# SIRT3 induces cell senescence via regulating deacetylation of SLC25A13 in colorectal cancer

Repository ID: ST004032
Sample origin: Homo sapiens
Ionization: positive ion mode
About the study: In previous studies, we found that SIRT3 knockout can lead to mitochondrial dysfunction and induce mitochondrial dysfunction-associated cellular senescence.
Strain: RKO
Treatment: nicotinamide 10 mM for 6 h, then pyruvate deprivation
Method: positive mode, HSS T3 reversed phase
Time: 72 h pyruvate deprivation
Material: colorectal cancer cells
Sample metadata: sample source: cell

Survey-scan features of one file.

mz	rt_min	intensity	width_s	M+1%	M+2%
180.989	7.12	7.7e5	4	-	-
111.968	7.12	6.7e5	5	-	-
202.015	7.12	6.6e5	3	-	-
164.947	7.12	6.6e5	3	-	-
97.969	7.12	6.4e5	3	-	-
131.929	7.12	6.0e5	4	-	-
88.953	7.12	5.6e5	5	-	-
140.961	7.12	4.9e5	6	-	-
142.958	7.12	4.0e5	9	-	-
188.127	7.12	4.0e5	29	-	-
269.210	7.12	3.7e5	118	-	-
190.999	7.12	3.1e5	10	-	-
115.075	7.14	5.3e5	6	-	-
177.992	7.14	4.7e5	248	-	-
171.992	7.14	4.0e5	111	-	-
153.127	7.20	6.9e5	298	-	-
140.070	7.20	5.7e5	11	-	-
445.118	7.20	4.0e5	249	-	-
81.034	7.23	5.9e5	122	-	-
115.075	7.23	5.5e5	5	-	-
151.061	7.24	5.8e5	40	-	-
239.101	7.24	5.5e5	14	-	-
97.065	7.29	8.6e5	395	-	-
204.122	7.29	7.3e5	45	-	-
123.117	7.32	4.0e5	246	-	-
244.081	7.32	3.8e5	19	-	-
113.060	7.35	6.5e5	17	-	-
82.074	7.38	5.5e5	254	-	-
118.942	7.41	2.2e6	4	-	-
136.953	7.41	1.9e6	4	-	-
139.963	7.41	6.2e5	5	-	-
149.940	7.41	5.4e5	4	-	-
180.989	7.41	4.7e5	4	-	-
111.968	7.41	4.3e5	5	-	-
157.973	7.41	4.2e5	5	-	-
131.929	7.41	4.0e5	3	-	-
104.107	7.42	1.8e6	20	7	-
109.101	7.45	1.4e6	401	10	-
287.220	7.47	3.1e5	253	-	-
102.091	7.48	5.2e6	123	-	-
